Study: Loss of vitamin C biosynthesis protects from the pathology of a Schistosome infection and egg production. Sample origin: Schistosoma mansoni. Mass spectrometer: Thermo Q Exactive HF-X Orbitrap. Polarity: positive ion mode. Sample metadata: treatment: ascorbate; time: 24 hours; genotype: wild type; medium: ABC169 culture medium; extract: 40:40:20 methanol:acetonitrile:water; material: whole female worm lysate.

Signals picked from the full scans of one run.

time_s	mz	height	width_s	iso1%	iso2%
706	207.017	8.2e4	23	-	-
706	193.002	7.3e4	34	-	-
706	330.072	6.5e4	10	-	-
706	222.054	6.2e4	9	-	-
707	156.113	9.6e4	28	-	-
707	590.424	8.7e4	24	-	-
707	136.087	5.6e4	7	-	-
709	405.198	7.5e4	15	-	-
709	279.092	6.8e4	6	-	-
709	331.044	5.1e4	9	-	-
710	405.008	1.0e5	12	-	-
710	322.992	9.2e4	17	-	-
711	78.956	1.9e5	65	-	-
711	212.164	8.1e4	8	-	-
711	204.994	7.6e4	10	-	-
711	87.092	7.1e4	28	-	-
711	202.180	6.3e4	12	-	-
712	160.901	1.3e5	36	-	-
712	104.992	9.1e4	23	-	-
712	194.154	9.0e4	30	-	-
712	239.105	7.8e4	8	-	-
712	195.122	7.3e4	25	-	-
713	158.081	8.4e4	10	-	-
713	299.977	8.3e4	14	-	-
714	100.112	1.2e5	32	-	-
714	390.876	8.8e4	21	-	-
714	137.065	7.1e4	15	-	-
716	374.903	1.2e5	36	-	-
717	128.953	3.3e5	30	-	-
717	93.045	7.2e4	27	-	-
718	375.936	1.5e5	18	-	-
718	452.879	1.2e5	23	-	-
718	468.853	8.5e4	9	-	-
718	351.937	8.0e4	28	-	-
719	110.060	9.6e4	37	-	-
721	102.091	2.6e5	101	-	-
721	97.028	1.6e5	12	-	-
721	430.088	1.5e5	17	-	-
721	404.175	7.3e4	8	-	-
722	390.958	1.7e5	12	-	-
